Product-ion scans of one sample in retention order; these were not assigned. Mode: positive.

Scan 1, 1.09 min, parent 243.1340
84.0501 | 141; 84.0846 | 110; 88.0172 | 50; 98.0660 | 49; 100.0528 | 52; 109.0298 | 54
110.0266 | 354; 127.0537 | 1000; 128.0602 | 49; 129.9868 | 56; 135.0884 | 59; 136.9561 | 71
138.0574 | 61; 142.0827 | 50; 150.1133 | 55; 155.0204 | 62; 162.9679 | 57; 167.0606 | 69
167.1581 | 53; 177.0242 | 52; 196.1442 | 54; 197.1632 | 51; 198.1169 | 155; 200.1485 | 66
227.1370 | 60; 243.1358 | 67

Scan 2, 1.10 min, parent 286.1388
84.0497 | 45; 84.0886 | 71; 86.0459 | 45; 94.0736 | 45; 98.0628 | 58; 110.0387 | 314
124.0772 | 165; 126.0606 | 55; 129.0698 | 49; 135.0576 | 52; 136.0210 | 76; 138.0380 | 56
144.0835 | 45; 152.0693 | 191; 153.0429 | 1000; 154.0276 | 688; 165.0113 | 55; 180.0373 | 63
188.0392 | 67; 190.0461 | 63; 195.0501 | 48; 195.1052 | 89; 198.0812 | 52; 212.0238 | 46
215.0699 | 67; 266.9885 | 48

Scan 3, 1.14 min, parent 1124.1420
132.1003 | 71; 203.1403 | 1000; 204.1447 | 120; 388.1473 | 38; 461.2154 | 39; 578.2463 | 42
758.1639 | 35; 778.3022 | 35; 921.9899 | 157

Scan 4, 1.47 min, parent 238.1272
85.0447 | 68; 93.0753 | 164; 94.0694 | 63; 95.0666 | 82; 97.0318 | 54; 103.0617 | 111
104.0618 | 131; 105.0726 | 52; 110.0728 | 55; 120.0841 | 1000; 121.0881 | 158; 122.0846 | 76
124.0783 | 51; 126.0719 | 78; 129.0793 | 81; 130.0924 | 88; 135.0638 | 68; 138.0938 | 71
158.0915 | 59; 173.0903 | 55; 174.0594 | 58; 175.1226 | 55; 185.0620 | 67; 221.0888 | 91

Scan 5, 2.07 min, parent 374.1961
84.0849 | 211; 86.1012 | 431; 102.0590 | 329; 117.0673 | 88; 129.1052 | 768; 130.0881 | 659
132.1081 | 70; 133.0627 | 61; 141.0693 | 153; 145.0644 | 286; 147.1138 | 452; 148.1193 | 111
157.0989 | 104; 159.0810 | 158; 181.1048 | 62; 183.1193 | 80; 184.1081 | 67; 185.1660 | 440
186.1712 | 90; 187.0737 | 243; 199.0673 | 73; 201.1234 | 131; 209.0898 | 152; 213.1575 | 69
226.1146 | 159; 227.0641 | 67; 227.1054 | 109; 240.1336 | 91; 244.1296 | 192; 245.0752 | 108
245.1159 | 189; 246.1114 | 71; 257.0919 | 63; 262.1391 | 1000; 263.1398 | 123; 274.1015 | 230

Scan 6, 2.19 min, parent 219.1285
83.0655 | 80; 93.0461 | 60; 95.0566 | 56; 101.0617 | 40; 110.0754 | 1000; 111.0805 | 115
112.0829 | 43; 131.0606 | 41; 143.0730 | 39; 147.0836 | 47; 156.0781 | 619; 157.0824 | 52
158.0868 | 37; 162.0961 | 46; 175.0753 | 37; 188.0513 | 46; 190.0965 | 43; 207.1217 | 39
216.0748 | 42

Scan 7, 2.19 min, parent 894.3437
143.0814 | 39; 152.0562 | 70; 336.1355 | 41; 503.0448 | 37; 644.1266 | 37; 766.2512 | 43
807.3492 | 52; 849.3648 | 38; 877.3377 | 40; 878.3381 | 52; 894.3450 | 1000

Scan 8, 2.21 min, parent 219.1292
81.0516 | 22; 83.0665 | 33; 86.1043 | 63; 93.0497 | 45; 95.0645 | 77; 107.0548 | 22
109.0806 | 30; 110.0752 | 1000; 111.0790 | 132; 121.0426 | 23; 130.0873 | 22; 131.0399 | 19
135.0468 | 27; 135.0920 | 21; 138.0544 | 20; 144.0705 | 19; 149.0775 | 35; 156.0792 | 648
157.0821 | 65; 162.1034 | 97; 163.1071 | 20; 165.1312 | 23; 167.0670 | 21; 171.0621 | 21
174.1034 | 24; 190.0982 | 40; 206.1912 | 20; 207.1254 | 65; 210.0938 | 21; 217.1077 | 26

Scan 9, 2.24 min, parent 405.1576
84.0874 | 89; 110.0750 | 66; 126.0274 | 54; 127.0353 | 348; 129.1051 | 98; 130.0683 | 83
130.0890 | 55; 141.1054 | 59; 147.0812 | 81; 150.0396 | 71; 150.0950 | 53; 158.0212 | 76
158.0625 | 1000; 158.1219 | 53; 159.0691 | 129; 162.0542 | 77; 173.0741 | 77; 174.0569 | 55
176.0717 | 670; 177.0355 | 64; 177.0756 | 133; 181.1029 | 56; 183.1163 | 75; 185.0727 | 61
185.0996 | 151; 208.0506 | 62; 211.1629 | 55; 213.0994 | 77; 235.0527 | 65; 237.1203 | 61
250.0996 | 78; 259.0594 | 68; 275.0815 | 54; 302.0968 | 180; 303.0996 | 67; 361.1736 | 103

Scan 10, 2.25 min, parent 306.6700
84.0537 | 87; 84.0846 | 67; 97.0322 | 129; 99.0337 | 59; 101.0743 | 94; 104.0674 | 62
110.0711 | 169; 112.0858 | 57; 123.0867 | 81; 130.0857 | 74; 136.0647 | 1000; 143.0807 | 62
152.0579 | 824; 153.0580 | 139; 155.0850 | 65; 156.0828 | 72; 158.0651 | 68; 164.0390 | 61
177.1176 | 80; 179.1145 | 65; 183.1116 | 67; 186.1284 | 72; 187.1169 | 63; 188.0577 | 56
190.1265 | 72; 214.1375 | 59; 216.1389 | 63; 226.1165 | 124; 227.1333 | 75; 230.1254 | 57
231.0929 | 73; 240.1813 | 62; 272.1505 | 142; 282.1952 | 58; 290.1552 | 65; 291.1659 | 72

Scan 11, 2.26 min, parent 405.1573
86.1007 | 113; 91.0573 | 84; 96.0481 | 56; 98.0629 | 67; 110.0756 | 76; 120.0636 | 84
127.0349 | 216; 127.0884 | 66; 129.1019 | 82; 130.0665 | 185; 130.0889 | 77; 131.0831 | 96
134.0986 | 135; 136.0640 | 70; 138.0495 | 82; 158.0618 | 757; 159.0689 | 216; 176.0722 | 1000
177.0931 | 61; 184.0652 | 64; 186.1131 | 66; 196.0983 | 67; 198.1375 | 55; 221.0697 | 67
223.0697 | 55; 225.1084 | 60; 242.1172 | 79; 243.1282 | 63; 247.1248 | 64; 257.1609 | 70
267.1641 | 65; 269.1096 | 56; 302.0938 | 203; 317.1701 | 57; 319.1845 | 79; 361.1652 | 120

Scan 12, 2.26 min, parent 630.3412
97.0325 | 189; 102.0933 | 59; 129.1060 | 64; 148.0793 | 53; 152.0614 | 106; 156.0790 | 73
166.0882 | 79; 185.0930 | 67; 186.1261 | 56; 187.1071 | 124; 204.1347 | 141; 205.0954 | 57
205.1329 | 68; 215.1455 | 104; 217.0674 | 52; 230.1143 | 59; 242.1128 | 182; 243.1362 | 169
244.1251 | 56; 258.1457 | 62; 259.1397 | 53; 261.1454 | 58; 283.1438 | 80; 291.1631 | 158
291.1966 | 56; 301.1533 | 49; 315.1995 | 56; 352.1992 | 84; 355.1588 | 74; 388.1660 | 72
388.2155 | 1000; 389.2162 | 104; 416.1291 | 53; 549.2582 | 53; 628.3507 | 84; 630.3425 | 297

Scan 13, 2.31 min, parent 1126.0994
138.0591 | 13; 146.0607 | 11; 159.0914 | 19; 171.1124 | 13; 188.0714 | 908; 189.0757 | 50
204.0959 | 16; 205.0969 | 1000; 206.0997 | 136; 347.2130 | 16; 543.2820 | 14; 699.3141 | 17
752.1823 | 11; 887.7983 | 12; 921.9279 | 15; 922.0094 | 115; 923.0143 | 35; 923.9988 | 13

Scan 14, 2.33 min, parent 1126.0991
118.0666 | 12; 132.0872 | 36; 146.0621 | 43; 159.0969 | 14; 188.0723 | 905; 189.0748 | 198
190.0722 | 22; 205.0177 | 21; 205.0974 | 1000; 206.0993 | 56; 216.0582 | 12; 290.1800 | 13
402.2803 | 12; 418.0819 | 13; 579.1117 | 12; 587.1625 | 20; 614.2939 | 12; 922.0201 | 147
923.0229 | 23

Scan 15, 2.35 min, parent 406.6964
84.0510 | 82; 84.0846 | 113; 102.0567 | 105; 127.0890 | 145; 129.1052 | 76; 130.0665 | 77
134.0982 | 54; 136.0804 | 58; 141.0744 | 66; 146.0647 | 176; 155.0846 | 188; 159.0820 | 70
171.0724 | 88; 177.0913 | 75; 181.0996 | 102; 185.0825 | 72; 187.1085 | 210; 188.0712 | 1000
191.0712 | 55; 201.1351 | 61; 205.0977 | 80; 209.0897 | 48; 211.1131 | 48; 217.0726 | 109
217.1195 | 50; 227.0973 | 58; 249.0715 | 51; 256.1342 | 65; 283.1406 | 70; 302.1025 | 68
326.1756 | 72; 334.0945 | 50; 343.1660 | 65; 343.2053 | 83; 361.1613 | 66; 390.1879 | 50

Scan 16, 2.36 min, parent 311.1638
81.0371 | 70; 84.0489 | 74; 84.0846 | 110; 104.0679 | 65; 105.0743 | 71; 110.0747 | 171
129.1053 | 99; 130.0904 | 221; 135.0323 | 90; 136.0786 | 428; 137.0849 | 68; 139.0526 | 65
139.1178 | 79; 147.1172 | 146; 156.0757 | 128; 168.0719 | 76; 168.1063 | 116; 169.1328 | 172
170.1139 | 66; 180.0902 | 1000; 181.0623 | 71; 185.0855 | 104; 195.0885 | 71; 195.1157 | 76
196.0703 | 81; 197.1261 | 163; 198.1242 | 68; 210.1276 | 118; 213.1275 | 202; 215.1382 | 85
226.1571 | 106; 244.1212 | 69; 244.1653 | 254; 248.1214 | 105; 293.1308 | 110; 295.1671 | 105

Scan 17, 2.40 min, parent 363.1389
86.0437 | 163; 98.0639 | 91; 99.0574 | 118; 110.0769 | 289; 113.0758 | 97; 120.0861 | 176
129.1043 | 124; 130.0564 | 161; 130.0880 | 124; 136.0804 | 223; 141.0694 | 114; 141.1038 | 92
148.0393 | 124; 150.0586 | 271; 156.0655 | 113; 164.0750 | 105; 176.0709 | 199; 184.1025 | 144
194.0918 | 101; 199.1104 | 81; 205.0997 | 154; 218.1380 | 82; 221.1140 | 88; 224.1403 | 87
226.1196 | 153; 229.1639 | 83; 232.1070 | 265; 233.0887 | 148; 239.1080 | 110; 248.0666 | 107
260.0995 | 444; 261.1133 | 86; 276.0979 | 109; 278.1134 | 609; 304.0898 | 1000; 305.0929 | 127

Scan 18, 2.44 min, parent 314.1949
84.0855 | 86; 86.1020 | 121; 91.0590 | 58; 100.0811 | 106; 110.0762 | 121; 112.0815 | 58
116.0735 | 85; 119.0514 | 63; 120.0867 | 111; 129.1046 | 180; 130.0838 | 91; 136.0769 | 313
140.0720 | 72; 147.1149 | 325; 157.1001 | 122; 158.0896 | 64; 162.0577 | 64; 168.1111 | 56
172.0758 | 79; 175.1194 | 70; 185.0910 | 85; 185.1668 | 122; 195.0625 | 74; 203.1032 | 72
209.1286 | 74; 213.1232 | 187; 215.1375 | 165; 226.1548 | 108; 227.1547 | 58; 239.1100 | 79
244.1664 | 1000; 245.1683 | 173; 295.1701 | 58; 296.1594 | 61; 297.1812 | 98; 301.1630 | 56

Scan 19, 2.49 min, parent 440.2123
110.0746 | 724; 116.0793 | 75; 136.0736 | 65; 141.1066 | 107; 143.1209 | 662; 147.1117 | 138
156.0776 | 81; 162.1046 | 106; 171.1143 | 331; 173.1310 | 60; 181.1044 | 69; 199.1088 | 280
201.1261 | 78; 213.0865 | 77; 213.1211 | 58; 217.0932 | 95; 217.1187 | 1000; 218.1168 | 107
221.1023 | 231; 227.1029 | 298; 230.1122 | 333; 235.1187 | 91; 239.1132 | 116; 244.1647 | 64
245.1089 | 91; 249.0972 | 209; 267.1075 | 469; 336.1672 | 155; 354.1770 | 154; 355.1583 | 100
355.6705 | 58; 356.1454 | 212; 378.1411 | 247; 396.1488 | 314; 397.1541 | 72; 424.1412 | 178

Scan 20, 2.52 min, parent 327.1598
84.0863 | 214; 86.1011 | 260; 91.0594 | 286; 95.0633 | 83; 98.0644 | 115; 101.0723 | 83
102.0564 | 88; 110.0738 | 276; 116.0738 | 209; 119.0546 | 170; 120.0847 | 223; 124.0500 | 90
129.1053 | 377; 130.0894 | 344; 131.0534 | 86; 136.0787 | 1000; 137.0632 | 187; 137.0828 | 151
143.0430 | 82; 147.1161 | 358; 148.0789 | 133; 155.1198 | 83; 175.1212 | 92; 185.0545 | 97
187.1083 | 150; 202.0872 | 82; 209.0962 | 124; 213.0899 | 88; 213.1283 | 225; 217.1273 | 101
222.1121 | 93; 231.0624 | 112; 240.1337 | 100; 244.1700 | 107; 258.1427 | 199; 259.1385 | 144

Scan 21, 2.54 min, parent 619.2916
84.0867 | 99; 102.0589 | 148; 134.0447 | 124; 145.0629 | 438; 159.0770 | 127; 173.0886 | 100
173.1270 | 105; 180.0891 | 331; 185.1634 | 1000; 186.0779 | 106; 187.0740 | 795; 201.1196 | 235
213.1596 | 562; 214.1665 | 102; 244.1641 | 139; 245.0767 | 442; 246.0790 | 117; 246.1043 | 182
258.1404 | 95; 263.0901 | 197; 269.1833 | 107; 274.1026 | 720; 300.1887 | 197; 302.0989 | 214
320.1096 | 236; 387.1818 | 112; 389.1363 | 168; 390.1237 | 121; 407.1400 | 368; 475.9892 | 181
477.9900 | 234; 486.2623 | 145; 520.2256 | 114; 540.0059 | 655; 558.0181 | 139; 619.2893 | 307

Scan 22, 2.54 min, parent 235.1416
83.0635 | 45; 86.0634 | 33; 95.0636 | 66; 101.0657 | 42; 102.0621 | 33; 110.0754 | 1000
111.0808 | 42; 115.0604 | 33; 119.0877 | 40; 120.0693 | 33; 130.0845 | 77; 133.0781 | 34
135.0641 | 36; 137.1090 | 332; 138.0642 | 43; 139.0553 | 33; 140.1068 | 37; 142.1323 | 54
147.1162 | 57; 148.0908 | 36; 149.0596 | 42; 149.1103 | 47; 156.0759 | 51; 161.0990 | 39
162.0925 | 33; 163.1006 | 38; 164.1222 | 34; 166.0614 | 36; 175.0753 | 33; 176.1186 | 39
178.1340 | 262; 189.0820 | 43; 192.1140 | 46; 195.1217 | 36; 219.1201 | 49; 220.1060 | 82

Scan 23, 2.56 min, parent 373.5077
84.0854 | 93; 102.0590 | 53; 110.0754 | 1000; 111.0793 | 59; 116.0723 | 56; 129.1058 | 160
130.0658 | 142; 130.0905 | 175; 147.1152 | 161; 155.0882 | 70; 156.0784 | 160; 159.0938 | 211
173.1308 | 77; 175.1215 | 51; 183.1152 | 60; 189.0824 | 50; 199.0724 | 52; 199.1086 | 56
207.0899 | 142; 209.0912 | 69; 224.1168 | 107; 226.1246 | 53; 227.1095 | 68; 234.0996 | 92
235.0810 | 55; 244.1659 | 83; 246.0990 | 89; 248.1485 | 55; 252.1071 | 426; 266.1594 | 81
284.1727 | 184; 291.1197 | 344; 292.1071 | 168; 309.1316 | 381; 310.1277 | 102; 324.1429 | 80

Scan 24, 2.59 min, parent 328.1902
84.0844 | 305; 110.0747 | 271; 120.0844 | 262; 129.1043 | 476; 130.0880 | 432; 136.0798 | 359
141.1023 | 135; 147.1159 | 354; 151.0589 | 132; 155.0848 | 243; 157.0993 | 275; 175.1225 | 170
183.1502 | 348; 184.1597 | 114; 185.0915 | 281; 193.1373 | 271; 194.1381 | 119; 195.0768 | 147
199.1087 | 129; 211.1412 | 291; 213.0851 | 122; 213.1244 | 241; 216.1318 | 220; 217.1156 | 288
220.1430 | 150; 221.1264 | 477; 229.1529 | 117; 234.1451 | 1000; 235.1469 | 199; 244.1419 | 135
263.1395 | 205; 266.1468 | 125; 272.1363 | 113; 282.1827 | 205; 291.1344 | 499; 328.1883 | 136

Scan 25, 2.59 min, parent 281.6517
82.0768 | 106; 84.0468 | 256; 84.0858 | 411; 86.0994 | 303; 91.0620 | 206; 100.0846 | 138
103.0609 | 252; 110.0756 | 1000; 117.0723 | 107; 120.0845 | 844; 126.0585 | 115; 129.1037 | 502
130.0699 | 574; 132.0863 | 192; 136.0672 | 269; 147.1154 | 355; 153.0740 | 125; 158.0593 | 238
159.0936 | 382; 160.0783 | 122; 175.0891 | 343; 175.1187 | 469; 178.0592 | 124; 179.1146 | 120
188.1007 | 111; 195.0874 | 117; 200.0662 | 169; 207.0839 | 310; 215.0811 | 297; 216.0864 | 108
217.0754 | 116; 224.1201 | 116; 235.0858 | 109; 244.1662 | 262; 249.0981 | 124; 252.1057 | 128

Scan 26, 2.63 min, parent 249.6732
84.0518 | 25; 84.0874 | 90; 86.1013 | 525; 87.1066 | 29; 110.0749 | 213; 112.0900 | 49
114.0995 | 36; 115.0907 | 89; 116.0736 | 159; 118.0674 | 38; 120.0842 | 59; 121.0897 | 34
129.0730 | 30; 129.1017 | 29; 130.0999 | 144; 133.0988 | 36; 140.0865 | 117; 141.0947 | 33
143.0795 | 37; 144.0828 | 35; 146.0980 | 48; 157.1102 | 41; 158.0958 | 177; 175.1206 | 1000
176.1208 | 107; 185.1024 | 67; 194.1353 | 30; 195.1140 | 106; 196.1446 | 34; 206.1004 | 25
210.1248 | 35; 212.1394 | 36; 213.1242 | 60; 223.1567 | 23; 230.0448 | 31; 230.1488 | 26

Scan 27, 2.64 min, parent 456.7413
84.0860 | 88; 102.0584 | 70; 110.0747 | 391; 129.1061 | 267; 130.0891 | 258; 147.1149 | 369
164.1192 | 121; 166.0633 | 660; 173.0948 | 50; 187.0728 | 56; 187.1084 | 57; 201.0871 | 86
209.1403 | 413; 213.1225 | 47; 215.1384 | 76; 217.0815 | 108; 220.1089 | 455; 223.1555 | 269
237.1348 | 1000; 238.1369 | 109; 240.1340 | 60; 251.1488 | 292; 252.1535 | 49; 258.1461 | 258
276.1552 | 162; 288.1192 | 135; 312.1559 | 84; 316.1135 | 51; 330.1643 | 173; 347.1930 | 306
350.2158 | 213; 401.2025 | 67; 407.2069 | 253; 407.7090 | 94; 417.1629 | 51; 456.7413 | 172

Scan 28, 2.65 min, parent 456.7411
84.0863 | 76; 102.0587 | 94; 110.0756 | 459; 129.1053 | 260; 130.0895 | 240; 138.0697 | 67
147.1149 | 349; 164.1185 | 110; 166.0629 | 680; 167.0660 | 54; 187.0698 | 55; 187.1083 | 44
201.0883 | 56; 209.1407 | 385; 215.1401 | 107; 217.0817 | 75; 220.1083 | 457; 221.1104 | 71
223.1557 | 281; 237.1350 | 1000; 238.1377 | 117; 240.1326 | 86; 251.1506 | 301; 258.1454 | 218
276.1559 | 165; 288.1190 | 148; 312.1567 | 78; 330.1639 | 132; 347.1916 | 269; 348.1931 | 49
350.2174 | 234; 401.2039 | 77; 407.2080 | 295; 407.7093 | 127; 417.1609 | 77; 456.7407 | 233

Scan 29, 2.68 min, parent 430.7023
86.1005 | 131; 102.0597 | 174; 110.0765 | 1000; 111.0795 | 134; 112.0927 | 121; 116.0760 | 81
129.1100 | 83; 131.0849 | 105; 147.0829 | 125; 171.1146 | 88; 175.1189 | 479; 181.0637 | 226
181.1105 | 170; 185.1662 | 126; 187.1099 | 85; 187.1483 | 88; 199.0742 | 625; 200.0719 | 77
201.0872 | 113; 209.1042 | 160; 217.0830 | 137; 245.1138 | 79; 254.1159 | 77; 255.1133 | 81
257.1420 | 185; 270.1084 | 127; 272.1351 | 186; 272.1687 | 83; 284.1535 | 81; 285.1354 | 164
287.1447 | 221; 289.1634 | 269; 296.1335 | 148; 419.2058 | 95; 425.1842 | 78; 430.7060 | 129

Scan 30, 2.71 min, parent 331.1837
84.0856 | 320; 86.1009 | 144; 102.0609 | 169; 110.0758 | 1000; 116.0769 | 218; 129.1053 | 487
130.0886 | 547; 136.0782 | 299; 138.0599 | 130; 140.0840 | 146; 141.1072 | 199; 147.1141 | 307
156.0796 | 407; 158.0925 | 145; 159.0983 | 268; 167.0807 | 171; 175.1188 | 501; 184.1358 | 228
186.0897 | 134; 188.0683 | 225; 194.0898 | 144; 200.1433 | 130; 207.0868 | 217; 223.1537 | 195
229.1558 | 562; 235.0793 | 179; 252.1059 | 294; 253.1238 | 160; 255.1416 | 349; 268.1878 | 508
269.1178 | 128; 272.1706 | 209; 283.1189 | 131; 291.1145 | 179; 292.1148 | 193; 295.1275 | 131

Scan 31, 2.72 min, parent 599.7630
129.1098 | 38; 136.0781 | 1000; 137.0825 | 89; 147.1154 | 48; 156.0733 | 29; 175.0751 | 82
187.1074 | 30; 201.0987 | 35; 203.0650 | 233; 234.1441 | 125; 235.1459 | 167; 236.1476 | 40
251.1000 | 28; 263.1385 | 110; 300.1588 | 29; 302.1005 | 47; 320.1211 | 59; 338.1361 | 49
345.1786 | 41; 348.1172 | 509; 349.1187 | 98; 350.1278 | 34; 359.1587 | 27; 362.2092 | 65
366.1285 | 422; 367.1284 | 119; 368.1304 | 28; 373.1389 | 39; 433.2345 | 84; 437.1998 | 49
465.1991 | 92; 466.1997 | 35; 562.2814 | 74; 563.2792 | 36; 596.2741 | 42; 597.2703 | 33

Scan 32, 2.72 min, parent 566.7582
140.0714 | 49; 156.0784 | 71; 168.0648 | 32; 185.0929 | 45; 187.0686 | 22; 187.1077 | 108
197.1297 | 36; 199.1066 | 38; 201.1244 | 77; 203.1031 | 479; 213.0895 | 23; 217.0787 | 23
227.0643 | 25; 227.1022 | 55; 229.1196 | 80; 231.0970 | 408; 232.1014 | 50; 244.1631 | 43
245.0765 | 67; 246.1547 | 203; 247.1608 | 22; 274.0995 | 24; 281.0900 | 39; 284.0836 | 33
328.1107 | 68; 346.1227 | 1000; 347.1243 | 154; 348.1292 | 23; 394.1748 | 27; 415.1885 | 27
417.1943 | 198; 418.1988 | 28; 443.1702 | 32; 445.1907 | 160; 446.1906 | 38; 462.2275 | 39

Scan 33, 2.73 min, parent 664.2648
102.0602 | 282; 116.0723 | 181; 134.0825 | 297; 144.0704 | 162; 147.1156 | 83; 156.0814 | 109
172.0622 | 1000; 173.0666 | 117; 185.0939 | 130; 197.1325 | 83; 199.1091 | 321; 203.1074 | 121
213.0874 | 179; 214.1204 | 100; 217.1199 | 330; 218.1353 | 87; 225.0858 | 95; 231.0995 | 464
235.1267 | 385; 241.0813 | 295; 259.0922 | 864; 274.1494 | 91; 278.1204 | 98; 301.1027 | 755
311.1401 | 87; 324.1207 | 95; 328.1490 | 152; 342.1278 | 222; 360.1401 | 92; 384.1429 | 102
400.1858 | 101; 430.1425 | 345; 431.1686 | 94; 531.1900 | 124; 628.2461 | 145; 646.2517 | 132

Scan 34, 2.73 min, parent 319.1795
84.0520 | 155; 84.0858 | 163; 86.1030 | 158; 88.0457 | 100; 110.0766 | 300; 112.0881 | 142
120.0830 | 267; 128.0757 | 96; 129.1061 | 152; 130.0883 | 418; 136.0790 | 1000; 147.1172 | 407
157.1363 | 132; 169.0648 | 121; 169.1329 | 86; 175.0887 | 100; 175.1202 | 311; 185.1072 | 113
188.0767 | 117; 197.1284 | 92; 201.1230 | 129; 206.0925 | 104; 211.0094 | 87; 216.1237 | 103
217.1261 | 158; 229.1301 | 89; 233.0945 | 93; 247.1082 | 106; 251.0994 | 227; 258.1196 | 87
258.1436 | 95; 273.1202 | 104; 274.1877 | 312; 275.1378 | 262; 293.1560 | 95; 310.1721 | 269

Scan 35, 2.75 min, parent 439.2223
110.0751 | 439; 129.1056 | 94; 136.0819 | 89; 141.1052 | 59; 143.1197 | 431; 144.1254 | 69
147.1124 | 57; 156.0792 | 98; 169.1349 | 61; 171.1145 | 177; 186.0862 | 64; 199.1087 | 168
203.1018 | 97; 213.1223 | 109; 215.1389 | 1000; 216.1437 | 107; 221.1024 | 196; 223.1085 | 58
227.1060 | 197; 231.0984 | 84; 235.1215 | 68; 239.1151 | 72; 244.1654 | 108; 249.0982 | 75
267.1098 | 268; 325.1901 | 66; 334.1865 | 86; 352.1989 | 147; 354.1717 | 316; 354.6690 | 71
356.1437 | 227; 357.1486 | 57; 378.1391 | 152; 396.1527 | 297; 424.1414 | 222; 437.2427 | 115

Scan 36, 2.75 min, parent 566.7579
116.0786 | 108; 132.1018 | 93; 156.0818 | 127; 159.0763 | 142; 168.0670 | 127; 175.1245 | 157
187.0704 | 140; 187.1096 | 176; 203.1040 | 761; 204.1049 | 126; 211.1075 | 170; 213.0921 | 151
217.0837 | 99; 219.0820 | 164; 225.1245 | 126; 227.1020 | 122; 229.1241 | 116; 231.0977 | 1000
235.1088 | 115; 244.1598 | 95; 245.1202 | 94; 246.1584 | 473; 253.1710 | 94; 262.1387 | 127
270.1088 | 103; 310.1402 | 107; 315.1630 | 142; 322.1330 | 103; 328.1114 | 161; 346.1242 | 956
347.1278 | 353; 415.1866 | 100; 417.1943 | 313; 443.1662 | 105; 462.2242 | 116; 565.2514 | 161

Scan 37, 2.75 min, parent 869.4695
86.1003 | 44; 126.0588 | 53; 204.0879 | 131; 213.1186 | 71; 224.1057 | 51; 244.1233 | 70
244.1647 | 44; 261.1428 | 77; 286.1666 | 60; 290.0767 | 47; 297.1855 | 79; 301.1112 | 60
319.0520 | 41; 325.1713 | 45; 330.1277 | 43; 341.1857 | 112; 357.1473 | 41; 379.1727 | 52
380.1804 | 64; 384.1493 | 44; 439.2254 | 51; 457.1110 | 54; 486.2273 | 51; 512.2789 | 47
526.2188 | 52; 538.2360 | 46; 543.2859 | 51; 551.3297 | 65; 563.2162 | 41; 564.2637 | 62
568.3466 | 86; 626.3156 | 69; 627.3199 | 49; 650.2146 | 44; 851.4448 | 50; 869.4718 | 1000

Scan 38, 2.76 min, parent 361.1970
84.0473 | 67; 84.0837 | 107; 93.0479 | 95; 96.0485 | 123; 102.0603 | 78; 108.0488 | 84
110.0756 | 164; 114.0601 | 65; 116.0756 | 89; 127.0892 | 75; 129.1055 | 175; 130.0536 | 78
132.0842 | 79; 138.0903 | 79; 141.0672 | 94; 141.1066 | 89; 157.1010 | 87; 159.1159 | 63
168.1435 | 64; 175.1203 | 111; 178.0854 | 94; 182.1180 | 152; 186.1110 | 215; 187.1105 | 162
188.0744 | 81; 188.1084 | 66; 199.1794 | 63; 200.1280 | 1000; 201.1289 | 183; 205.1166 | 81
209.1086 | 72; 212.1402 | 78; 213.0947 | 63; 218.1415 | 76; 284.1351 | 63; 309.1810 | 87

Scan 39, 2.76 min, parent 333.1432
84.0861 | 84; 85.0569 | 82; 86.1036 | 162; 102.0579 | 85; 107.0564 | 169; 110.0758 | 234
115.0931 | 79; 117.0655 | 76; 120.0822 | 145; 129.1048 | 117; 130.0678 | 124; 130.0899 | 131
132.0852 | 159; 136.0791 | 215; 141.1053 | 156; 156.0782 | 135; 159.0906 | 117; 175.1185 | 127
199.1191 | 78; 200.1403 | 106; 206.1171 | 1000; 213.0850 | 72; 215.1368 | 82; 218.1492 | 127
230.1358 | 86; 245.0895 | 131; 249.0922 | 116; 255.1404 | 79; 262.1285 | 71; 263.1432 | 91
270.1064 | 95; 272.1789 | 78; 279.1336 | 77; 283.1359 | 91; 316.1221 | 81; 331.1590 | 74

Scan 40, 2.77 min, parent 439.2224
84.0859 | 80; 110.0751 | 620; 116.0760 | 103; 120.0834 | 105; 129.1043 | 115; 130.0546 | 70
130.0889 | 80; 136.0775 | 379; 143.1204 | 611; 156.0795 | 155; 162.1023 | 105; 169.1363 | 97
171.1151 | 151; 175.1207 | 107; 181.0985 | 72; 190.1012 | 90; 199.1091 | 268; 207.1132 | 80
215.1392 | 1000; 216.1395 | 132; 221.1032 | 144; 227.1026 | 308; 235.1131 | 106; 239.1162 | 91
249.0965 | 74; 267.1087 | 372; 295.1033 | 87; 352.1961 | 172; 354.1699 | 147; 354.6755 | 97
356.1424 | 382; 357.1425 | 75; 378.1360 | 131; 396.1510 | 259; 424.1447 | 227; 437.2409 | 346

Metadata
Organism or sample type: Mus musculus
Instrument: maXis 4G
Material: colon
Extract: methanol-water (7:3)
Treatment: taurocholic acid gavage
Title: Bile acids gavage experiment
Repository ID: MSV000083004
